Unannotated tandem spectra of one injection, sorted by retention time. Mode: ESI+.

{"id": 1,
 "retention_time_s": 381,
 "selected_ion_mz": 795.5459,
 "peaks": [[115.9372, 12], [133.0623, 10], [151.1063, 12], [163.1300, 10], [193.1095, 14], [197.1371, 11], [225.9749, 11], [238.1446, 11], [241.1538, 11], [251.1436, 10], [259.0992, 11], [265.1553, 11], [308.1891, 11], [320.2729, 11], [341.2677, 14], [353.7616, 10], [355.2850, 21], [369.2308, 11], [373.1844, 14], [447.2511, 17], [449.2719, 10], [465.2971, 11], [493.3161, 11], [502.2522, 11], [508.2489, 12], [575.3127, 11], [725.4832, 13], [765.4396, 12], [773.4623, 11], [774.5023, 13], [792.4557, 11], [792.5269, 14], [792.9777, 15], [793.4738, 15], [793.5335, 24], [795.5436, 999]]}

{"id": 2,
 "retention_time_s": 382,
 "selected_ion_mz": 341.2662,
 "peaks": [[105.0352, 220], [105.0712, 196], [112.9866, 144], [113.1029, 138], [141.0241, 105], [141.0690, 120], [143.9912, 87], [144.9592, 84], [147.0157, 126], [163.0686, 45], [164.1194, 66], [165.0249, 120], [166.9925, 132], [171.0068, 123], [173.0619, 117], [178.0809, 117], [181.0438, 90], [182.1048, 114], [185.1415, 141], [187.1408, 60], [188.1105, 60], [189.0416, 105], [197.0447, 105], [225.1625, 111], [233.0750, 120], [243.1135, 153], [269.1487, 99], [275.1713, 99], [279.7885, 63], [280.2584, 120], [285.1354, 153], [298.2720, 156], [325.1198, 126], [339.2052, 66], [341.2644, 999]]}

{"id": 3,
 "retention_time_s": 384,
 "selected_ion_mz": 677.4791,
 "peaks": [[107.0514, 13], [109.1040, 13], [127.0552, 13], [149.0868, 16], [151.1063, 16], [215.1323, 13], [225.0044, 14], [273.1649, 14], [315.2361, 13], [325.1942, 65], [331.2097, 15], [337.2525, 19], [349.2246, 13], [350.3105, 13], [353.1756, 14], [355.2815, 17], [357.1917, 16], [361.1642, 13], [361.1913, 14], [365.1440, 13], [371.2278, 17], [376.2501, 33], [377.2571, 18], [409.1728, 26], [409.2262, 13], [489.2925, 15], [493.3256, 46], [506.3229, 13], [523.2812, 13], [564.3679, 15], [619.4282, 18], [620.4324, 14], [621.2318, 21], [621.4559, 16], [675.4569, 41], [677.4814, 999]]}

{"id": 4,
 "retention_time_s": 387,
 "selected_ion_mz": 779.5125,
 "peaks": [[95.0534, 63], [111.0462, 45], [164.9048, 45], [171.0613, 65], [173.1362, 49], [177.0951, 45], [184.0760, 110], [209.1467, 43], [211.0598, 44], [215.1292, 44], [217.1257, 42], [243.1221, 71], [263.1539, 44], [309.2187, 53], [321.2295, 73], [323.1917, 44], [355.2763, 50], [373.1401, 42], [391.2396, 50], [399.2326, 43], [418.3053, 56], [507.3106, 43], [551.3071, 62], [591.3445, 48], [592.3871, 44], [627.3561, 45], [707.4957, 59], [708.4861, 59], [759.2050, 49], [761.4736, 52], [765.4967, 52], [777.4517, 114], [777.4680, 71], [777.4873, 110], [777.5503, 71], [779.5137, 999]]}

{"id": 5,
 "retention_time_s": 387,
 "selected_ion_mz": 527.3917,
 "peaks": [[107.0883, 8], [109.0998, 9], [136.1298, 9], [151.0768, 9], [159.1168, 14], [163.1222, 10], [170.9131, 9], [177.1295, 9], [189.1321, 9], [213.1128, 9], [221.1169, 9], [226.0434, 9], [271.1651, 9], [295.1809, 10], [307.3042, 9], [349.1789, 8], [366.4198, 9], [387.2621, 8], [389.2050, 9], [395.3209, 15], [418.3152, 9], [429.2565, 8], [431.2749, 10], [461.2010, 8], [494.8404, 8], [495.4288, 10], [523.1354, 9], [525.3350, 25], [527.3916, 999]]}

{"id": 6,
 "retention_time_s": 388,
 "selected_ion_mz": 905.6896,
 "peaks": [[113.0626, 61], [124.1293, 61], [142.1171, 63], [149.0988, 64], [183.0989, 64], [184.0716, 102], [201.1379, 74], [203.0529, 124], [205.1566, 69], [237.1726, 67], [283.0202, 107], [287.1702, 61], [320.9953, 61], [359.2048, 70], [377.2088, 93], [395.1944, 65], [401.2296, 70], [423.2423, 88], [462.3847, 65], [505.3150, 73], [519.3402, 140], [520.3240, 64], [565.3301, 79], [595.2847, 83], [621.3889, 76], [625.4600, 68], [627.3511, 68], [647.4823, 165], [648.4932, 117], [704.4866, 67], [717.3983, 65], [721.4124, 63], [735.9205, 83], [886.5706, 67], [903.5350, 242], [905.6887, 999]]}

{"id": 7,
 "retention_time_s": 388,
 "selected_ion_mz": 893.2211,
 "peaks": [[81.0232, 238], [155.1067, 223], [179.1056, 271], [196.9991, 384], [227.0940, 220], [237.0292, 424], [238.1413, 209], [251.0408, 227], [273.0273, 999], [274.0295, 216], [295.0710, 962], [296.0116, 205], [313.0607, 267], [317.2066, 212], [355.2928, 318], [365.1458, 205], [371.0921, 582], [372.1015, 289], [425.2000, 227], [431.3807, 212], [433.2288, 212], [473.2698, 212], [503.3037, 216], [523.3582, 205], [545.1085, 575], [546.1227, 655], [547.1227, 293], [563.3502, 271], [623.2987, 205], [643.1775, 666], [777.5347, 293], [821.5341, 249], [890.5391, 424], [891.5367, 454], [891.5858, 450], [893.2276, 611]]}

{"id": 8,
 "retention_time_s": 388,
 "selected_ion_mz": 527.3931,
 "peaks": [[527.3931, 999]]}

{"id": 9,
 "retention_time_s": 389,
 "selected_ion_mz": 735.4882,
 "peaks": [[109.0978, 30], [125.0570, 32], [140.0764, 35], [161.1348, 32], [162.1409, 37], [181.1267, 31], [189.0606, 34], [193.0789, 36], [201.1267, 32], [209.1187, 31], [215.0993, 31], [227.1272, 35], [231.1089, 30], [251.1216, 30], [255.1549, 30], [267.1192, 58], [279.1568, 39], [314.2482, 32], [444.2700, 50], [449.3051, 31], [491.2817, 36], [507.2667, 85], [513.3490, 33], [528.4197, 32], [557.3689, 32], [573.3869, 40], [581.3740, 32], [635.4003, 34], [645.6512, 33], [664.4722, 69], [671.4183, 32], [701.4658, 38], [731.4910, 39], [732.4387, 50], [733.4445, 81], [735.4854, 999]]}

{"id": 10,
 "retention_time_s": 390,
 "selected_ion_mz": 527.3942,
 "peaks": [[527.3223, 8], [527.3937, 999]]}

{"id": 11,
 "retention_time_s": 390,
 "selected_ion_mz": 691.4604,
 "peaks": [[60.9715, 24], [114.9097, 23], [145.0952, 23], [147.1183, 33], [157.1044, 40], [163.1530, 32], [171.0977, 42], [194.1223, 35], [201.1637, 24], [210.1166, 23], [211.0973, 30], [227.1302, 74], [267.1206, 39], [303.2096, 24], [307.8627, 23], [309.1409, 25], [317.1782, 24], [359.2846, 25], [363.2074, 35], [365.1481, 26], [436.3266, 24], [454.3383, 24], [463.2490, 40], [474.8378, 23], [513.2867, 24], [546.2996, 29], [570.6675, 23], [620.4665, 39], [649.3660, 24], [666.0744, 26], [687.4189, 27], [687.9311, 24], [688.4239, 33], [689.4405, 66], [689.4753, 50], [691.4622, 999]]}

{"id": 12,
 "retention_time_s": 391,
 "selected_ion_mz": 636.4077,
 "peaks": [[133.0849, 73], [144.0749, 135], [167.1120, 110], [168.8685, 83], [193.2119, 75], [199.8797, 90], [223.1421, 125], [227.1963, 99], [235.1639, 71], [245.1358, 69], [285.1895, 89], [293.2135, 69], [311.2997, 76], [317.1746, 274], [318.1719, 103], [320.1953, 96], [321.2408, 132], [339.2539, 137], [349.1878, 70], [377.2700, 73], [433.3145, 86], [435.3294, 93], [445.7472, 80], [451.3265, 85], [463.2410, 91], [479.2998, 73], [552.8209, 78], [569.3035, 97], [630.3240, 73], [633.0695, 73], [633.3239, 111], [633.4313, 612], [634.4350, 209], [634.5113, 103], [634.6096, 80], [636.4069, 999]]}

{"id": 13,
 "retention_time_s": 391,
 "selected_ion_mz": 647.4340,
 "peaks": [[96.0857, 29], [125.8813, 24], [171.1122, 32], [175.1150, 25], [177.1324, 23], [189.1702, 32], [199.0904, 29], [201.1288, 25], [228.1593, 24], [255.2441, 22], [275.1550, 24], [287.1672, 33], [289.1317, 29], [299.2070, 24], [305.1658, 29], [317.1668, 23], [339.2201, 26], [346.1918, 31], [365.2565, 25], [386.1751, 26], [397.1658, 23], [419.2243, 38], [420.2407, 27], [439.3541, 29], [439.4012, 24], [505.3369, 28], [531.3511, 35], [533.3362, 31], [585.4250, 22], [589.3669, 23], [614.3983, 47], [614.8978, 29], [615.4058, 23], [643.8666, 29], [645.4187, 105], [647.4343, 999]]}

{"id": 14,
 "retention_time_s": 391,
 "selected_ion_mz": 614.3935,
 "peaks": [[69.0447, 59], [84.0928, 48], [129.0194, 63], [144.0806, 56], [161.0971, 101], [181.0814, 52], [185.1335, 57], [197.1257, 50], [267.1337, 49], [273.1796, 67], [275.2087, 50], [283.2628, 61], [283.3421, 52], [294.2016, 54], [311.2572, 60], [319.1906, 47], [325.2455, 49], [329.2359, 47], [365.1323, 54], [373.0730, 49], [401.9353, 55], [409.3089, 70], [429.2686, 68], [440.2311, 48], [444.7316, 52], [451.2634, 49], [457.2984, 52], [458.2726, 47], [460.9668, 53], [531.3470, 72], [599.4723, 61], [606.7213, 63], [611.3813, 107], [612.0167, 52], [612.4024, 82], [614.3945, 999]]}

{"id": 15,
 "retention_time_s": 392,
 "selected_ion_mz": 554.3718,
 "peaks": [[93.8727, 38], [107.0843, 39], [123.0816, 39], [135.1131, 40], [143.1075, 36], [161.8880, 37], [197.1174, 64], [205.0714, 50], [221.1497, 36], [233.1632, 36], [238.1508, 45], [241.1427, 56], [253.1462, 39], [263.1188, 38], [263.1994, 43], [263.2317, 37], [263.7739, 38], [265.1408, 38], [283.1648, 40], [285.1725, 38], [325.2168, 37], [331.1603, 38], [341.2373, 48], [355.2918, 48], [374.7533, 36], [383.2462, 39], [405.2148, 38], [437.2115, 36], [462.9626, 36], [495.3144, 37], [537.3773, 76], [539.3973, 39], [551.3519, 224], [552.3364, 199], [554.3721, 999]]}

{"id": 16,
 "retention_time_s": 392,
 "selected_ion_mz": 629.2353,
 "peaks": [[82.9443, 67], [105.0469, 74], [131.0989, 65], [132.0888, 71], [135.0856, 64], [145.1021, 108], [185.0604, 111], [188.0969, 68], [199.0988, 65], [239.2444, 62], [255.2283, 124], [261.1103, 533], [262.1159, 93], [267.1609, 127], [317.1691, 205], [333.1740, 80], [334.1632, 62], [349.2235, 63], [388.2502, 295], [389.2533, 96], [409.1255, 393], [417.2549, 67], [424.2252, 74], [433.2914, 63], [471.3172, 69], [507.1993, 121], [508.2018, 72], [584.4054, 77], [592.3770, 237], [593.3911, 81], [626.3592, 73], [626.4161, 110], [627.0610, 105], [627.3703, 108], [627.4233, 157], [629.2347, 999]]}

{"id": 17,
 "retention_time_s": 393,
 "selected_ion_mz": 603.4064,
 "peaks": [[72.9175, 18], [80.0418, 19], [105.0334, 43], [140.0858, 18], [147.0928, 18], [150.9424, 22], [153.1270, 18], [163.0779, 33], [177.1110, 21], [191.1062, 19], [233.1145, 19], [235.1223, 26], [247.1386, 18], [249.1183, 27], [261.1581, 39], [287.1938, 21], [307.1834, 24], [333.1638, 40], [333.1942, 24], [339.1732, 19], [348.2144, 18], [355.2850, 31], [366.1382, 19], [368.3293, 21], [375.1958, 21], [397.3199, 18], [413.3320, 18], [419.2959, 19], [466.8035, 20], [499.2202, 18], [569.3231, 18], [570.3625, 75], [570.8633, 40], [587.4349, 18], [601.3824, 49], [603.4075, 999]]}

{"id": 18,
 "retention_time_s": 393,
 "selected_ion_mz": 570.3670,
 "peaks": [[69.0380, 17], [98.9702, 18], [110.0782, 18], [149.0933, 16], [149.1231, 18], [160.1217, 17], [165.0912, 19], [169.1138, 19], [171.0970, 18], [174.0966, 17], [199.1098, 16], [207.1436, 17], [209.1106, 17], [211.0656, 24], [221.1349, 17], [222.1145, 21], [267.1559, 18], [267.1962, 20], [279.1236, 19], [310.7542, 19], [311.2462, 28], [313.1564, 21], [332.9680, 20], [354.2924, 16], [393.7924, 17], [512.2845, 20], [553.4153, 17], [554.4387, 21], [555.3334, 17], [567.3631, 47], [568.3589, 37], [570.3675, 999]]}

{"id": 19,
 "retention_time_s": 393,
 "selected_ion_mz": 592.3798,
 "peaks": [[137.0594, 56], [160.1695, 55], [180.7816, 55], [204.1915, 57], [220.1069, 57], [254.1395, 61], [275.1599, 85], [287.1366, 53], [293.1758, 58], [293.2108, 72], [305.1840, 61], [311.2534, 275], [312.2582, 93], [337.0442, 61], [379.2158, 53], [385.2452, 66], [388.2308, 72], [393.2948, 53], [419.3366, 55], [447.5324, 57], [481.3237, 58], [512.8220, 56], [530.4648, 56], [548.3621, 56], [551.3319, 213], [552.3312, 71], [553.3438, 128], [554.3400, 88], [554.3585, 77], [571.3746, 54], [573.3857, 78], [576.8823, 67], [589.3881, 217], [590.3973, 160], [590.5710, 55], [592.3808, 999]]}

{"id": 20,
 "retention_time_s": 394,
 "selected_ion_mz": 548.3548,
 "peaks": [[110.0700, 16], [133.1012, 15], [166.0856, 16], [171.1006, 17], [191.1805, 22], [205.1494, 14], [206.0465, 14], [227.1393, 15], [228.1564, 14], [245.1371, 15], [320.1734, 14], [322.2439, 16], [329.2145, 21], [339.2899, 14], [339.7588, 14], [349.2747, 14], [355.2378, 39], [364.2845, 14], [386.7695, 15], [405.2591, 21], [419.2340, 18], [487.3679, 16], [489.3804, 14], [496.5146, 15], [497.2238, 14], [503.3052, 16], [507.3082, 15], [509.3878, 14], [524.9615, 14], [545.3535, 107], [545.3970, 61], [545.8824, 14], [546.3475, 90], [548.3542, 999]]}

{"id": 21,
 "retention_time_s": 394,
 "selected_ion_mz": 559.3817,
 "peaks": [[57.9496, 25], [110.0304, 21], [119.0858, 29], [123.0816, 20], [125.0950, 34], [131.0921, 22], [135.1255, 23], [164.1526, 19], [176.1151, 23], [193.1345, 20], [201.1693, 20], [206.0522, 20], [224.1614, 21], [235.1654, 25], [246.1148, 37], [251.0871, 21], [269.1588, 22], [277.2006, 22], [279.1573, 21], [289.1047, 21], [290.1233, 23], [300.2626, 28], [307.2114, 28], [311.2626, 30], [324.0884, 21], [329.2008, 38], [331.1735, 34], [363.2112, 28], [461.2446, 27], [501.3082, 24], [526.3433, 30], [555.9389, 27], [556.3897, 37], [557.3693, 69], [557.4183, 22], [559.3810, 999]]}

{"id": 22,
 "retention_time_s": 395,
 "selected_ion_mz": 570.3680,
 "peaks": [[90.0611, 44], [125.1351, 42], [133.1193, 48], [134.1076, 43], [161.0997, 61], [183.0938, 51], [191.1060, 90], [197.0505, 40], [198.0818, 50], [205.1427, 44], [215.1383, 55], [233.1147, 66], [239.2254, 52], [241.1490, 42], [245.1425, 51], [261.1454, 43], [289.1825, 41], [294.0312, 47], [313.2639, 40], [365.1396, 43], [365.1883, 48], [376.7269, 40], [377.1824, 40], [381.0075, 40], [397.9272, 55], [425.2581, 41], [457.3582, 44], [509.7744, 41], [527.3275, 47], [543.3107, 45], [567.3038, 48], [567.3669, 106], [568.3853, 145], [568.4352, 65], [570.3673, 999]]}

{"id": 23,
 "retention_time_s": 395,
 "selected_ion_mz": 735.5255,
 "peaks": [[161.0618, 10], [171.1062, 10], [180.0901, 10], [185.0984, 9], [189.0883, 10], [193.1251, 11], [195.0459, 11], [211.0530, 10], [217.1378, 10], [235.1562, 10], [262.1554, 10], [267.1154, 13], [269.1621, 9], [275.2157, 9], [277.1410, 9], [286.3525, 9], [331.2097, 17], [351.1822, 11], [387.2741, 12], [417.2209, 10], [419.2233, 10], [435.2217, 10], [449.2890, 13], [493.3437, 10], [507.3485, 10], [511.3418, 11], [563.4012, 10], [589.4033, 15], [602.6681, 10], [689.4641, 9], [717.4189, 10], [732.4642, 12], [733.4523, 30], [733.4609, 22], [733.5699, 16], [735.5222, 999]]}

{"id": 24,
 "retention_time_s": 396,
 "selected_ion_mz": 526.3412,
 "peaks": [[125.0617, 14], [133.1009, 12], [157.0446, 13], [165.0251, 13], [175.0559, 12], [195.2209, 12], [197.0449, 12], [209.0774, 13], [209.1169, 28], [219.2144, 13], [227.1239, 24], [231.0932, 15], [235.1898, 14], [254.1463, 12], [313.2033, 22], [329.2087, 19], [371.2518, 16], [385.2303, 12], [387.2466, 19], [407.1627, 13], [467.3114, 15], [471.3254, 13], [491.3707, 14], [495.3457, 19], [503.8880, 14], [511.3553, 15], [523.3358, 23], [523.5730, 18], [524.3309, 20], [524.6663, 16], [524.7719, 15], [526.3408, 999]]}

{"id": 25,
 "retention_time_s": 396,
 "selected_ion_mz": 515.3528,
 "peaks": [[74.8834, 31], [94.0405, 25], [104.1094, 29], [111.0757, 25], [111.8966, 31], [126.9410, 26], [133.0991, 25], [149.0651, 29], [151.0478, 25], [161.0972, 28], [163.0768, 28], [172.1113, 30], [173.1354, 28], [176.7992, 30], [179.0800, 33], [183.0967, 26], [189.0883, 27], [227.0854, 30], [231.1365, 26], [239.1216, 28], [261.1487, 34], [277.1510, 31], [287.1437, 30], [287.1876, 28], [313.2097, 26], [330.2240, 27], [335.1856, 29], [375.0808, 28], [385.8523, 35], [398.2844, 26], [404.4190, 29], [434.2276, 26], [444.2981, 26], [461.3044, 31], [513.3545, 163], [515.3557, 999]]}

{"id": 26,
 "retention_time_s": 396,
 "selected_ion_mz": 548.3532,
 "peaks": [[95.0458, 40], [112.0987, 46], [162.0627, 44], [166.0869, 40], [175.1480, 39], [200.1553, 45], [202.1463, 45], [209.0889, 39], [231.1196, 46], [246.1499, 39], [261.1841, 55], [267.1206, 77], [276.1588, 53], [277.1633, 44], [297.1828, 93], [307.1932, 39], [325.1668, 44], [332.2264, 51], [353.3431, 40], [376.2755, 44], [404.2510, 48], [413.2564, 50], [431.3057, 40], [435.2806, 51], [436.2698, 50], [451.2299, 49], [457.3667, 40], [461.2703, 40], [511.8373, 40], [530.0079, 40], [533.3687, 57], [545.3463, 164], [545.4031, 143], [546.3448, 197], [546.8332, 40], [548.3550, 999]]}

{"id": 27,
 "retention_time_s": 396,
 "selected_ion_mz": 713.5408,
 "peaks": [[112.0776, 436], [119.0807, 627], [139.1134, 635], [146.9798, 611], [155.1169, 436], [164.9893, 484], [173.1581, 999], [195.1654, 523], [201.1468, 476], [227.1251, 619], [271.2049, 428], [299.1439, 642], [300.6935, 436], [302.2159, 436], [306.1486, 476], [307.1514, 650], [309.1340, 428], [339.2606, 436], [345.1848, 595], [360.3407, 484], [389.2632, 452], [391.2600, 587], [401.2317, 912], [435.2267, 658], [451.3311, 635], [474.2891, 603], [495.2881, 460], [515.3025, 500], [517.3152, 587], [523.3305, 444], [563.3618, 507], [668.4962, 444], [693.4626, 714], [697.0345, 452], [710.4442, 571], [711.4516, 833]]}

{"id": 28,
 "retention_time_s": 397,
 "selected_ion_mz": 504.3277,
 "peaks": [[109.0986, 13], [130.0628, 12], [139.1157, 13], [141.1258, 11], [144.0847, 13], [155.1093, 14], [177.1112, 19], [199.1466, 13], [209.1894, 14], [225.0881, 11], [233.1138, 32], [234.2180, 12], [259.1697, 15], [267.1420, 12], [267.2094, 17], [274.1895, 16], [275.1748, 12], [293.2123, 18], [339.7294, 12], [351.2214, 12], [362.2303, 13], [365.0665, 12], [421.1979, 12], [432.1581, 14], [463.3123, 11], [497.5961, 12], [501.1761, 11], [501.3418, 21], [502.3445, 27], [502.3800, 25], [504.3281, 999]]}

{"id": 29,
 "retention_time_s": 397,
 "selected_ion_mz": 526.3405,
 "peaks": [[112.0839, 55], [135.1172, 64], [144.0128, 59], [161.1122, 60], [168.0916, 54], [179.1041, 70], [191.1819, 150], [209.1216, 69], [211.0918, 67], [217.1668, 54], [233.1192, 96], [245.1175, 53], [259.2017, 58], [261.1479, 93], [261.1839, 66], [276.1289, 55], [277.1497, 90], [289.1780, 80], [311.2596, 82], [313.2155, 92], [319.2236, 79], [329.2014, 68], [331.2219, 60], [339.1982, 73], [363.2149, 61], [365.1995, 66], [387.2591, 81], [388.2607, 86], [389.2643, 67], [469.3067, 67], [489.3582, 64], [495.3277, 55], [523.3143, 55], [523.3600, 122], [524.3430, 57], [526.3401, 999]]}

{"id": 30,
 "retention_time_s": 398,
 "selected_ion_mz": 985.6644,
 "peaks": [[105.0712, 65], [107.0874, 52], [126.9790, 37], [133.1009, 55], [187.1138, 55], [194.1250, 43], [245.1424, 45], [249.2283, 38], [277.1409, 41], [292.2043, 37], [306.0441, 42], [325.2670, 40], [344.6951, 39], [373.2805, 42], [397.2194, 38], [447.2386, 46], [493.3364, 58], [494.2325, 39], [513.3640, 56], [524.3101, 54], [555.2966, 56], [577.3177, 42], [642.3519, 52], [682.4125, 40], [743.4222, 38], [969.5516, 38], [982.6278, 38], [982.6716, 42], [982.6875, 47], [983.5318, 59], [983.5986, 68], [983.6520, 43], [983.6804, 58], [983.6930, 42], [983.7481, 44], [985.6654, 999]]}

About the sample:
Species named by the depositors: Homo sapiens
Instrument: maXis
Study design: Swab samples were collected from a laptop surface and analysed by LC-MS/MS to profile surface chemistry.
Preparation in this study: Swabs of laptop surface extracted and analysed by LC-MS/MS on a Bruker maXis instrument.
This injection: setting: laptop surface; material: laptop surface swab
Study: laptop v3
MassIVE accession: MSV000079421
